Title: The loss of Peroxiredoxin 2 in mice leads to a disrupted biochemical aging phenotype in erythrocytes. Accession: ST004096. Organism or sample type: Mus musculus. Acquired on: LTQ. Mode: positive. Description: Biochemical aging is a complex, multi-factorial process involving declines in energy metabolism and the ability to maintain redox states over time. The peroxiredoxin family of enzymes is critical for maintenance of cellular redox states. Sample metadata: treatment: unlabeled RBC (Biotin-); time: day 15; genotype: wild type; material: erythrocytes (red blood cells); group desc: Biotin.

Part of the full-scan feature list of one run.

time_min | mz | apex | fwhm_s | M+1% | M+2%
2.96 | 246.0 | 8.4e6 | 2 | 10 | 1
2.96 | 488.5 | 1.3e5 | 2 | 27 | -
2.96 | 490.6 | 7.3e4 | 2 | 22 | -
2.96 | 486.6 | 6.9e4 | 2 | 33 | -
2.99 | 197.1 | 1.0e5 | 2 | - | -
2.99 | 432.2 | 6.1e4 | 2 | 36 | 6
3.00 | 195.9 | 1.3e5 | 47 | - | -
3.00 | 446.2 | 1.0e5 | 2 | 23 | 7
3.10 | 299.1 | 6.9e5 | 2 | 17 | 10
3.13 | 490.2 | 7.0e4 | 2 | 21 | -
3.18 | 234.0 | 6.3e6 | 2 | 10 | 1
3.18 | 454.9 | 6.2e5 | 2 | 23 | 4
3.18 | 239.1 | 5.1e5 | 2 | 12 | -
3.18 | 217.1 | 1.9e6 | 3 | 13 | 2
3.18 | 449.2 | 1.0e5 | 2 | - | -
3.24 | 442.1 | 7.7e4 | 2 | 34 | 11
3.26 | 327.1 | 2.6e5 | 2 | 20 | 14
3.40 | 151.1 | 9.8e5 | 2 | 20 | -
3.40 | 173.0 | 7.8e4 | 22 | - | -
3.55 | 446.9 | 1.2e5 | 2 | - | -
3.55 | 417.2 | 1.1e5 | 3 | - | -
3.55 | 383.9 | 1.0e5 | 2 | 18 | -
3.55 | 199.0 | 3.6e6 | 2 | 17 | 2
3.55 | 182.2 | 1.5e6 | 2 | 14 | 3
3.55 | 204.1 | 5.6e5 | 2 | 15 | -
3.55 | 360.8 | 1.1e5 | 2 | - | -
3.55 | 378.6 | 7.7e4 | 2 | - | -
3.55 | 425.2 | 6.6e4 | 2 | - | -
3.55 | 315.0 | 6.2e4 | 2 | - | -
3.56 | 198.0 | 1.3e7 | 2 | - | -
3.56 | 181.1 | 5.3e6 | 2 | - | -
3.56 | 203.1 | 1.8e6 | 2 | - | -
3.56 | 180.2 | 7.6e5 | 2 | - | -
3.56 | 135.1 | 7.5e5 | 4 | - | -
3.56 | 136.2 | 2.0e5 | 4 | 17 | -
3.56 | 377.7 | 1.6e5 | 2 | - | -
3.56 | 382.9 | 1.4e5 | 2 | - | -
3.56 | 179.2 | 9.8e4 | 2 | - | -
3.56 | 579.2 | 8.0e4 | 2 | - | -
3.56 | 360.3 | 7.9e4 | 2 | - | -
